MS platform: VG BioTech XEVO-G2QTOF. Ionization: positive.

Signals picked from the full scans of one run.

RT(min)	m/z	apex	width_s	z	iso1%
7.04	279.091	3.1e2	1	-	-
7.05	236.094	3.8e2	1	-	-
7.05	181.129	3.7e2	1	-	-
7.05	230.246	3.3e2	1	-	-
7.05	112.020	4.3e2	2	-	-
7.05	302.295	3.5e2	1	-	-
7.06	186.957	7.9e2	3	-	-
7.06	235.099	8.8e2	1	-	-
7.07	236.097	8.3e2	3	1	14
7.07	112.018	5.3e2	6	-	-
7.08	110.021	3.8e2	1	-	-
7.08	184.986	3.2e2	4	-	-
7.09	127.038	3.8e2	0	-	-
7.10	169.976	4.6e2	2	-	-
7.10	182.985	4.4e2	6	-	-
7.12	116.071	3.1e2	2	-	-
7.12	186.955	7.6e2	2	-	-
7.12	110.020	7.3e2	1	-	-
7.13	139.988	5.1e2	2	-	-
7.14	112.022	5.4e2	1	-	-
7.14	130.965	3.8e2	2	-	-
7.15	154.991	4.0e2	6	-	-
7.16	182.986	4.0e2	1	-	-
7.19	169.977	6.3e2	3	-	-
7.19	182.989	4.5e2	1	-	-
7.19	186.956	7.8e2	2	-	-
7.20	182.985	4.5e2	1	-	-
7.20	317.047	3.5e2	1	1	26
7.20	139.986	4.1e2	3	-	-
7.21	112.015	3.3e2	1	-	-
7.21	187.084	4.0e2	1	-	-
7.22	186.079	6.7e2	1	-	-
7.22	317.054	4.7e2	1	-	-
7.22	184.986	3.8e2	6	-	-
7.22	127.038	4.2e2	3	-	-
7.22	154.987	3.4e2	1	-	-
7.22	335.057	4.6e2	2	-	-
7.23	231.052	4.6e2	1	-	-
7.23	139.988	5.1e2	1	-	-
7.24	335.067	4.2e2	1	-	-
7.24	317.046	3.8e2	1	-	-
7.25	154.990	4.2e2	2	-	-
7.25	317.050	5.7e2	2	-	-
7.25	128.950	4.1e2	1	-	-
7.25	110.020	6.3e2	4	-	-
7.25	112.019	5.2e2	5	-	-
7.25	127.042	5.3e2	1	-	-
7.25	182.986	4.3e2	2	-	-
7.26	128.952	3.8e2	3	-	-
7.26	184.982	3.3e2	2	-	-
7.26	225.194	4.1e2	1	-	-
7.27	186.955	5.7e2	1	-	-
7.27	130.968	3.3e2	1	-	-
7.30	169.978	6.4e2	4	-	-
7.30	242.285	3.3e2	2	-	-
7.31	186.956	7.1e2	5	-	-
7.31	154.986	3.3e2	2	-	-
7.32	110.018	4.4e2	1	-	-
7.34	112.017	5.9e2	3	-	-
7.35	279.094	3.7e2	1	-	-
7.35	127.039	4.4e2	1	-	-
7.37	182.985	3.6e2	1	-	-
7.40	128.947	3.3e2	1	-	-
7.41	139.988	6.8e2	0	-	-
7.41	186.952	3.3e2	1	-	-
7.41	169.978	5.0e2	3	-	-
7.41	154.991	3.2e2	3	-	-
7.43	128.953	3.4e2	1	-	-
7.43	184.986	3.6e2	1	-	-
7.43	139.987	4.2e2	2	-	-
7.43	182.986	3.9e2	2	1	18
7.44	313.273	4.2e2	1	-	-
7.44	154.990	4.2e2	2	-	-
7.44	128.951	4.0e2	1	-	-
7.45	110.020	6.1e2	3	-	-
7.46	182.982	4.8e2	1	-	-
7.47	230.248	6.6e2	2	1	23
7.48	130.969	3.8e2	2	-	-
7.48	182.984	3.6e2	3	-	-
7.49	186.956	5.8e2	5	-	-
7.49	128.951	4.6e2	1	-	-
7.50	169.977	4.9e2	1	-	-
7.51	230.249	4.2e2	1	-	-
7.51	169.981	3.7e2	1	-	-
7.53	184.986	3.5e2	2	-	-
7.54	154.990	3.5e2	3	-	-
7.54	139.986	5.4e2	1	-	-
7.54	158.966	3.3e2	1	-	-
7.56	158.957	5.4e2	1	-	-
7.56	182.985	4.3e2	2	-	-
7.57	139.988	4.6e2	2	-	-
7.57	186.956	6.1e2	4	-	-
7.57	154.990	4.4e2	2	-	-
7.59	313.278	3.2e2	2	-	-
7.61	139.987	4.8e2	3	-	-
7.61	313.272	3.6e2	3	-	-
7.62	128.951	3.2e2	1	-	-
7.62	112.017	6.3e2	2	-	-
7.63	169.978	6.2e2	1	-	-
7.63	110.021	4.9e2	2	-	-
7.63	242.285	4.8e2	1	-	-
7.63	177.054	6.7e2	4	-	-
7.63	184.986	5.0e2	1	-	-
7.64	242.282	4.2e2	1	-	-
7.64	139.989	4.2e2	3	-	-
7.65	154.990	3.6e2	1	-	-
7.65	130.966	4.1e2	3	-	-
7.66	272.257	3.7e2	3	-	-
7.67	182.986	3.4e2	2	-	-
7.67	317.290	3.4e2	3	-	-
7.68	154.991	3.5e2	2	-	-
7.68	141.983	3.3e2	2	-	-
7.68	186.953	3.7e2	1	-	-
7.69	156.990	3.2e2	1	-	-
7.69	128.951	3.7e2	3	-	-
7.70	110.019	5.2e2	3	-	-
7.70	130.051	3.3e2	0	-	-
7.70	316.283	9.2e2	2	-	-
7.70	139.988	5.5e2	4	-	-
7.72	234.195	3.3e2	2	-	-
7.72	182.986	3.8e2	1	-	-
7.73	154.990	3.7e2	1	-	-
7.73	279.091	3.5e2	1	-	-
7.73	186.953	3.3e2	1	-	-
7.74	110.021	6.1e2	2	-	-
7.75	210.064	5.2e2	1	-	-
7.76	90.509	4.7e2	1	-	-
7.77	139.987	4.6e2	2	-	-
7.77	279.094	3.5e2	1	-	-
7.77	141.983	4.0e2	1	-	-
7.78	182.988	3.4e2	1	-	-
7.79	313.273	3.3e2	2	-	-
7.82	169.977	3.8e2	3	-	-
7.82	184.986	4.5e2	4	-	-
7.82	186.953	4.2e2	2	-	-
7.83	210.066	5.0e2	1	-	-
7.83	110.020	6.2e2	3	-	-
7.83	182.985	3.8e2	5	-	-
7.84	130.967	4.0e2	1	-	-
7.84	90.508	3.2e2	1	-	-
7.85	154.991	3.4e2	3	-	-
7.87	186.956	5.5e2	3	-	-
7.87	111.521	3.2e2	0	-	-
7.88	199.181	9.0e2	3	1	12
7.88	169.978	4.5e2	2	-	-
7.89	169.981	4.2e2	1	-	-
7.89	182.985	4.1e2	1	-	-
7.90	169.975	3.2e2	1	-	-
7.91	186.960	3.4e2	1	-	-
7.91	154.990	4.6e2	1	-	-
7.92	169.979	4.4e2	2	-	-
7.92	182.983	3.8e2	1	-	-
7.92	116.071	3.3e2	1	-	-
7.92	141.982	3.3e2	1	-	-
7.95	130.051	3.3e2	1	-	-
7.95	186.961	3.4e2	1	-	-
7.95	110.022	6.3e2	1	-	-
7.96	182.985	3.4e2	1	-	-
7.96	184.986	4.9e2	1	-	-
7.97	139.988	7.0e2	2	-	-
7.98	169.977	4.3e2	3	-	-
8.00	90.507	3.6e2	1	-	-
8.01	169.976	5.4e2	1	-	-
8.02	186.957	5.0e2	2	-	-
8.03	184.986	4.2e2	2	-	-
8.04	110.020	6.0e2	3	-	-
8.04	194.116	3.7e2	0	-	-
8.04	130.051	3.2e2	1	-	-
8.05	156.993	3.2e2	1	-	-
8.07	184.986	5.0e2	2	-	-
8.08	90.509	3.2e2	2	-	-
8.08	128.952	3.2e2	1	-	-
8.09	154.990	3.6e2	2	-	-
8.09	182.987	4.2e2	3	-	-
8.11	113.017	3.3e2	1	-	-
8.12	233.192	4.6e2	1	-	-
8.12	141.984	3.3e2	1	-	-
8.12	158.964	6.9e2	1	-	-
8.12	279.095	3.8e2	1	-	-
8.12	184.984	3.9e2	1	-	-
8.13	90.509	3.5e2	1	-	-
8.13	182.985	3.9e2	2	-	-
8.15	130.966	3.8e2	1	-	-
8.15	184.985	4.0e2	2	-	-
8.15	90.506	3.2e2	0	-	-
8.16	186.958	3.5e2	3	-	-
8.17	111.519	3.5e2	1	-	-
8.18	110.020	6.4e2	2	-	-
8.18	169.977	3.4e2	2	-	-
8.20	141.983	3.2e2	3	-	-
8.21	186.955	5.4e2	3	-	-
8.23	169.978	4.2e2	1	-	-
8.23	186.958	4.0e2	2	-	-
8.24	154.993	3.3e2	1	-	-
8.25	139.990	4.4e2	0	-	-
8.26	186.955	5.9e2	2	-	-
8.27	186.957	5.0e2	2	-	-
8.28	154.991	3.5e2	2	-	-
8.29	184.989	4.0e2	4	-	-
8.31	325.238	3.9e2	1	-	-
